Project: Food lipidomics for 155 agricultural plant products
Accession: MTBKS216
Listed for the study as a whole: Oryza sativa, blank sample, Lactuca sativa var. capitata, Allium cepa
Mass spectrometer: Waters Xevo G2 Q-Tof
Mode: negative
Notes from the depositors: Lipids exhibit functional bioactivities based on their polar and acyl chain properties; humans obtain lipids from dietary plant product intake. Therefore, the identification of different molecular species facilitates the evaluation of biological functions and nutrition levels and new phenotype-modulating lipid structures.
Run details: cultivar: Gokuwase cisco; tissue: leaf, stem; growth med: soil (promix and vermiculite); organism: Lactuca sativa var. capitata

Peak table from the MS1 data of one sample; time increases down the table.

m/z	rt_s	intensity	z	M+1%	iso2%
210.9536	6	7.3e2	-	-	-
210.9511	10	8.8e2	-	-	-
180.9223	13	7.3e2	-	-	-
341.1107	15	4.7e3	1	14	-
339.0576	15	2.1e3	1	19	15
143.0349	15	1.1e3	1	10	-
429.1211	15	1.0e3	-	-	-
581.1685	15	6.1e3	1	35	9
715.2096	15	1.1e3	1	44	-
128.9600	16	1.2e3	-	-	-
162.9403	16	9.7e2	-	-	-
179.0569	16	2.6e3	-	-	-
113.0249	16	1.5e3	-	-	-
101.0246	16	1.1e3	-	-	-
219.0492	16	1.1e3	-	-	-
295.0807	16	9.0e2	-	-	-
257.0842	16	1.1e3	-	-	-
295.0859	16	9.4e2	-	-	-
112.9883	17	3.0e3	-	-	-
111.0097	17	7.5e2	-	-	-
173.0097	18	1.2e4	1	9	-
142.9991	18	6.4e3	1	7	-
129.0195	18	1.6e3	-	-	-
447.0923	18	9.3e2	-	-	-
175.0230	18	9.1e2	-	-	-
151.0409	18	7.6e2	-	-	-
339.0546	19	2.7e3	1	34	-
347.0278	19	1.9e3	-	-	-
137.0241	19	9.7e2	-	-	-
178.8449	20	1.3e3	-	-	-
644.1595	20	7.9e2	-	-	-
409.1323	20	7.7e2	-	-	-
439.1101	20	7.1e2	-	-	-
715.2058	20	8.6e2	1	51	-
176.8439	21	8.9e2	-	-	-
178.8424	23	1.3e3	-	-	-
134.8647	24	1.2e3	-	-	-
182.9217	24	9.6e2	-	-	-
234.7624	25	8.2e2	-	-	-
180.9247	25	1.2e3	-	-	-
132.8681	25	6.9e2	-	-	-
213.1497	26	2.2e3	1	18	-
160.8418	28	6.9e2	-	-	-
210.9508	36	8.4e2	-	-	-
176.8438	38	9.8e2	-	-	-
210.9494	41	9.1e2	-	-	-
210.9517	54	7.2e2	-	-	-
176.8424	54	9.5e2	-	-	-
180.8415	56	9.4e2	-	-	-
187.8604	61	6.9e2	-	-	-
297.1538	62	7.9e2	-	-	-
176.8404	64	8.9e2	-	-	-
109.0429	66	7.6e2	-	-	-
178.8424	70	1.4e3	-	-	-
187.8605	73	7.6e2	-	-	-
311.1693	75	3.0e3	-	-	-
178.8431	87	1.4e3	-	-	-
257.1750	88	8.4e2	-	-	-
560.3169	90	1.4e3	-	-	-
549.2850	91	8.4e2	-	-	-
325.1856	91	4.8e3	1	21	-
549.2871	95	1.3e3	-	-	-
559.3151	96	4.7e3	-	-	-
513.3097	96	1.5e3	-	-	-
162.8387	97	7.6e2	-	-	-
180.8410	98	7.3e2	-	-	-
176.8435	98	1.1e3	-	-	-
424.0853	104	9.0e2	-	-	-
271.1918	106	7.1e4	1	17	-
199.1708	106	8.4e3	1	9	-
339.2005	106	2.8e3	1	30	-
432.0334	106	9.6e2	-	-	-
397.0673	106	8.7e2	-	-	-
643.3177	106	6.9e2	-	-	-
485.2832	107	3.1e4	1	35	7
399.0610	107	1.0e3	-	-	-
160.8427	107	8.7e2	-	-	-
180.8415	112	8.7e2	-	-	-
176.8442	118	1.2e3	-	-	-
180.8383	119	7.5e2	-	-	-
285.2077	122	1.0e4	1	20	-
199.1714	122	1.0e3	-	-	-
768.4460	126	8.4e2	1	39	-
493.2952	129	5.9e3	1	30	8
610.3739	130	6.8e3	1	36	-
612.3779	131	9.5e2	-	-	-
180.8409	133	9.6e2	-	-	-
660.4247	136	2.3e3	1	33	-
299.2227	137	4.8e3	1	17	-
300.2224	138	7.8e2	-	-	-
771.4634	139	1.1e3	-	-	-
770.4605	140	2.9e3	-	-	-
753.4444	140	1.7e3	-	-	-
676.4187	141	8.8e2	-	-	-
676.4273	141	8.9e2	-	-	-
277.2174	142	4.2e3	-	-	-
160.8426	143	7.4e2	-	-	-
176.8438	143	1.1e3	-	-	-
278.2200	143	1.1e3	-	-	-
658.4137	144	1.6e3	1	45	-
